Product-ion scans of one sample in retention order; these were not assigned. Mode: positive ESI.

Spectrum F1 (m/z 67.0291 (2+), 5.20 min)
mz,intensity
67.0543,1
67.0291,100

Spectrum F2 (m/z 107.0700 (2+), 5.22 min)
mz,intensity
91.0541,4
66.0339,100

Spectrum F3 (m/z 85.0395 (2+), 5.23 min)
mz,intensity
85.0396,100
68.0495,5
67.0543,1

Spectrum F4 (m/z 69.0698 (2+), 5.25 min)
mz,intensity
69.0699,34
67.0543,7
55.0181,3
53.9978,4
53.0389,8
53.0025,100
52.0185,9

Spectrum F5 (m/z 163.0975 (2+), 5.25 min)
mz,intensity
163.0977,42
145.1010,10
140.0817,6
136.0868,8
135.0802,4
123.0790,6
122.0712,59
122.0475,4
121.9661,6
121.1011,9
107.0854,9
107.0491,6
105.0698,3
101.0597,6
95.0603,3
89.0596,11
82.0524,8
81.0447,76
57.0701,15
57.0337,4
55.0545,6
54.0341,100

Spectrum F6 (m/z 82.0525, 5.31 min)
mz,intensity
67.0417,100
64.5739,55
64.1983,49
59.4855,53
56.3822,54
55.0545,57
53.4281,48

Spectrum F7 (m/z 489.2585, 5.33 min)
mz,intensity
59.0606,100

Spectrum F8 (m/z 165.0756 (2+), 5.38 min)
mz,intensity
147.0650,7
129.0545,17
111.0440,24
103.0389,18
99.0440,5
87.0440,7
85.0283,36
83.0490,38
81.0333,3
73.0283,6
71.0491,8
69.0335,100
61.0286,11
57.0337,13
55.0545,8
55.0181,5

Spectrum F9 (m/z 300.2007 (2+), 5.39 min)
mz,intensity
177.1120,5
159.0650,3
136.0837,17
135.0803,13
133.0859,34
130.0578,3
129.0545,6
112.0473,4
111.0440,6
108.0888,12
107.0854,11
103.0389,3
89.0596,100
87.0440,4
85.0284,7
84.0524,4
83.0491,9
70.0369,8
69.0335,24
58.0653,4

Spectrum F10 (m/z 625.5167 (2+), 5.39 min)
mz,intensity
339.2882,11
149.1323,11
147.1166,11
135.1166,26
133.1010,29
131.0854,18
123.1166,11
121.1010,39
119.0854,46
117.0697,15
111.1167,11
109.1010,39
107.0854,33
105.0697,46
97.1010,39
97.0647,14
95.0854,100
93.0698,64
91.0541,73
85.1010,11
83.0854,63
81.0698,92
79.0541,56
71.0855,17
69.0699,84
67.0543,86
57.0701,30
55.0545,43

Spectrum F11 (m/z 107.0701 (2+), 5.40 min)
mz,intensity
119.0603,36
109.0647,30
105.0698,48
91.0542,100
89.0596,10
79.0542,17
65.0387,5

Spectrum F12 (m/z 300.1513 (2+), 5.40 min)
mz,intensity
216.1227,5
159.0651,5
147.0650,5
136.0837,52
135.0803,34
133.0858,33
130.0578,9
129.0545,15
123.1167,5
112.0473,10
111.0439,15
108.0887,31
107.0854,31
103.0388,8
102.0912,6
99.0439,7
89.0596,100
87.0440,8
86.0316,6
85.0283,21
84.0524,11
83.0490,19
71.0491,4
70.0368,22
69.0335,65
61.0286,6
58.0654,7
57.0337,7

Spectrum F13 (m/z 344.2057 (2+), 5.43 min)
mz,intensity
177.1120,4
147.0651,4
135.0803,23
133.0858,36
129.0545,10
111.0440,3
107.0855,5
89.0596,100
87.0440,4
69.0335,11

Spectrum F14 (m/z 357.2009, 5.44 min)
mz,intensity
59.0606,100

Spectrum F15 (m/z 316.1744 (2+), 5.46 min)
mz,intensity
216.1227,100
176.0916,29
159.0650,20
144.0654,3
123.1167,6
115.0388,4
102.0912,4
85.0647,7
84.0807,4

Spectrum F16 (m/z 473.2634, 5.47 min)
mz,intensity
59.0606,100

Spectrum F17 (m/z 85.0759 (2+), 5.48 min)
mz,intensity
95.1666,2
85.0759,100
83.4035,1
75.7390,2
70.3678,1
68.0495,19
68.0244,7
67.0542,2
59.5463,1
58.0653,9
57.5753,1
57.0338,27
56.0497,2
55.0181,1

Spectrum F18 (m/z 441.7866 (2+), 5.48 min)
mz,intensity
585.3736,5
485.2854,8
385.2687,4
334.7267,4
324.2161,3
302.1954,4
285.1794,5
284.1849,16
234.1772,8
216.1227,50
202.1072,30
166.1588,3
159.0651,11
128.1069,5
123.1167,41
115.0389,5
102.0912,100
84.0807,12
81.0698,15
62.0602,7

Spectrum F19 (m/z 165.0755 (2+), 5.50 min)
mz,intensity
147.0651,6
129.0545,19
124.0584,5
111.0439,24
103.0389,20
99.0439,6
87.0440,7
85.0283,41
83.0490,42
81.0334,3
73.0284,6
71.0491,7
69.0335,100
61.0286,10
57.0337,13
55.0545,8
55.0181,5

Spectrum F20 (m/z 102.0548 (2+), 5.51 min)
mz,intensity
102.0549,46
85.0283,7
84.0443,25
74.0600,44
74.0236,100
56.0497,21

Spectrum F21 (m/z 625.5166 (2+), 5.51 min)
mz,intensity
339.2885,11
147.1167,11
145.1011,10
135.1167,26
133.1011,30
131.0854,18
123.1167,14
121.1011,39
119.0855,48
117.0698,17
111.1167,11
109.1011,41
107.0854,31
105.0698,47
97.1011,36
97.0647,15
95.0854,100
93.0698,66
91.0541,76
85.1011,14
83.0854,62
81.0698,98
79.0542,58
71.0855,20
69.0699,88
67.0543,91
57.0701,35
55.0545,47

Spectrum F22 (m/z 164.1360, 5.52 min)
mz,intensity
123.0551,100
80.0494,4

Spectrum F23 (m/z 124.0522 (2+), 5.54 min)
mz,intensity
107.0320,9
97.0477,22
81.0527,100
80.0494,26

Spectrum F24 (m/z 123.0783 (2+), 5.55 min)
mz,intensity
106.0286,10
96.0443,23
80.0494,100
78.0338,8

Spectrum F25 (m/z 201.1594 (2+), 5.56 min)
mz,intensity
201.1596,82
177.9805,33
168.1382,6
159.9700,7
156.1382,4
154.9645,11
138.1277,9
136.9538,3
133.9907,16
123.1167,18
118.9673,37
112.0756,22
74.0600,100
58.0654,8
56.0498,3

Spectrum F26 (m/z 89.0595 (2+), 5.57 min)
mz,intensity
89.0596,100
87.0041,3
85.7609,2
75.1118,2
72.0807,7
72.0444,62
71.0685,13
70.5308,2
64.1059,2
63.8073,2
62.8847,2
62.4431,3
62.1135,2
60.4298,2
55.5493,2

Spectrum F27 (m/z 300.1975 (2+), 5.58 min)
mz,intensity
324.2159,7
302.1955,12
216.1227,42
202.1072,31
193.1384,12
159.0651,18
145.0494,4
128.1068,4
123.1167,57
115.0389,9
102.0912,100
99.0439,10
95.0854,3
89.0596,5
84.0807,10
81.0698,22
67.0543,3
62.0602,17
58.0653,9

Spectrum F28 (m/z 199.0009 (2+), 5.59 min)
mz,intensity
175.9851,91
170.9796,4
157.9745,23
152.9691,30
134.9585,9
131.9953,43
126.0913,8
123.1167,8
116.9718,100
98.9611,4
58.0654,12
57.9350,3

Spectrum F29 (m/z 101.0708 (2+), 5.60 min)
mz,intensity
101.0709,11
60.0446,8
59.0606,100
57.0701,19
55.0545,6

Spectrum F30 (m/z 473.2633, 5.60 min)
mz,intensity
59.0606,100

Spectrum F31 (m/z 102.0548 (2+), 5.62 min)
mz,intensity
102.0549,48
85.0283,7
84.0443,25
74.0600,47
74.0236,100
59.0606,3
56.0497,21

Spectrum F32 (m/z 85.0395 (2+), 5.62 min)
mz,intensity
90.8955,1
88.4821,1
85.0396,100
71.3578,1
68.0752,1
68.0495,19
68.0243,2
58.0653,4
57.0450,1
56.0497,1

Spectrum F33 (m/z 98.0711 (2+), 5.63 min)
mz,intensity
98.0712,100
81.0447,45
71.0603,3
57.0450,19
56.0497,3
56.0372,3
54.0341,13

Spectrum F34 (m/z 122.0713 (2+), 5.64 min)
mz,intensity
122.0712,100
104.0704,2
95.0603,6
82.0525,10
81.0446,16
68.0495,1
62.9292,1
58.0290,1
56.0497,1
54.0341,6

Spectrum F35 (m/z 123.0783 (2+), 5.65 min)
mz,intensity
106.0285,10
96.0442,21
82.0524,17
80.0493,100
78.0337,8

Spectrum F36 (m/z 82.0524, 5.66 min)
mz,intensity
82.0525,100
73.9200,8
67.0291,13
55.0374,65
54.0341,18

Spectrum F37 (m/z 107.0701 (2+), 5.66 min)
mz,intensity
119.0604,6
109.0645,5
105.0698,13
91.0541,26
89.0596,95
80.0493,12
79.0541,13
67.0417,3
66.0339,100
63.0441,5
60.9602,4

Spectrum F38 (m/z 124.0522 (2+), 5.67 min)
mz,intensity
107.0603,7
107.0320,9
97.0759,8
97.0477,21
83.0602,24
83.0558,24
83.0238,7
82.0524,15
81.0527,100
80.0494,30

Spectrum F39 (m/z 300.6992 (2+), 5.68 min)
mz,intensity
416.2272,7
324.2160,5
303.1991,7
217.1264,10
216.1228,56
202.1072,19
193.6402,7
193.1385,15
176.0917,5
159.0651,21
128.1069,4
124.1201,8
123.1167,56
115.0389,7
103.0946,8
102.0913,100
99.0440,9
89.0597,3
84.0807,8
81.0698,18
62.0602,17
58.0654,10

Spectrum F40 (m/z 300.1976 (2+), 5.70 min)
mz,intensity
416.2272,11
324.2163,5
302.1956,25
217.1264,3
216.1228,60
202.1073,20
193.1385,19
176.0918,4
159.0651,20
128.1069,5
124.1202,3
123.1168,61
115.0389,7
102.0913,100
99.0440,9
89.0596,6
84.0807,9
81.0698,17
62.0602,15
58.0654,13

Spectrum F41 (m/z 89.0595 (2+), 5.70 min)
mz,intensity
108.9584,3
99.9478,3
96.0092,4
90.9476,12
89.0596,100
87.0040,26
76.3485,3
72.9371,4
72.6006,3
72.0444,52
71.4339,3
71.1683,2
71.0685,15
65.9929,3
61.9539,3
58.0290,3

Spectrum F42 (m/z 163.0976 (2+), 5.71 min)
mz,intensity
163.0977,88
136.0868,3
123.0791,8
122.0712,59
110.0712,16
107.0704,8
101.0961,8
89.0597,45
85.9453,4
83.0855,4
82.0525,3
81.0447,69
57.0701,61
55.0545,19
54.0341,100

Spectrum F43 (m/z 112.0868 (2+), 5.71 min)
mz,intensity
118.9674,2
117.9594,5
112.0868,100
107.0124,1
98.0072,13
97.0760,1
95.0854,2
95.0603,4
95.0239,1
89.0019,14
85.0760,5
84.0556,1
79.9965,1
71.0604,8
71.0366,3
71.0240,1
70.0651,13
70.0526,3
69.0447,1
68.0495,3
67.0543,1
59.0606,1
56.0497,1
54.0341,1

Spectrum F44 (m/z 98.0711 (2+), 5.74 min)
mz,intensity
98.0712,100
81.0447,49
71.0604,4
57.0450,21
57.0212,3
56.0497,3
56.0372,5
54.0341,14

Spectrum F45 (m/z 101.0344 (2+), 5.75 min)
mz,intensity
101.0345,7
60.0446,8
59.0606,100
57.0701,11
56.0497,3
55.0545,4

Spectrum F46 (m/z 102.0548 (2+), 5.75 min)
mz,intensity
102.0549,51
85.0283,7
84.0443,24
74.0600,49
74.0236,100
60.0639,5
60.0558,7
59.0606,9
56.0497,19

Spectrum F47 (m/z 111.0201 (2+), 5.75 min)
mz,intensity
116.9718,9
115.9640,27
106.0147,5
97.0094,68
88.5058,3
88.0042,100
84.0807,3
78.9987,5
70.0651,16
70.0400,4
69.0699,5
68.9971,4
68.0495,4

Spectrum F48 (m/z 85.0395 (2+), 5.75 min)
mz,intensity
85.0396,100
68.0495,7
67.0543,1
58.0654,2
57.0449,1

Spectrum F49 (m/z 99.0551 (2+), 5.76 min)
mz,intensity
116.9719,3
115.9640,6
99.0552,100
97.0095,7
88.0041,12
82.0651,28
82.0480,8
81.0698,2
72.0807,2
72.0444,18
71.0604,3
70.0651,2
58.0654,11
58.0290,26
57.9351,4
57.0450,39
56.0498,22
54.0341,2

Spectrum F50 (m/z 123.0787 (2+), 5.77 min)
mz,intensity
106.0287,9
96.0443,17
82.0525,100
80.0494,84
78.0337,6

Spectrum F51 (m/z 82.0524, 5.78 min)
mz,intensity
82.0525,100
55.0375,97
54.0341,20

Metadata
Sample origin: Mus musculus
Mass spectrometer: Thermo Exactive Plus Orbitrap
Material: bone marrow-derived macrophages
Genotype: wild type
Method: HILIC, positive mode
Treatment: cystine starvation plus LPS
Time: 9 h
Run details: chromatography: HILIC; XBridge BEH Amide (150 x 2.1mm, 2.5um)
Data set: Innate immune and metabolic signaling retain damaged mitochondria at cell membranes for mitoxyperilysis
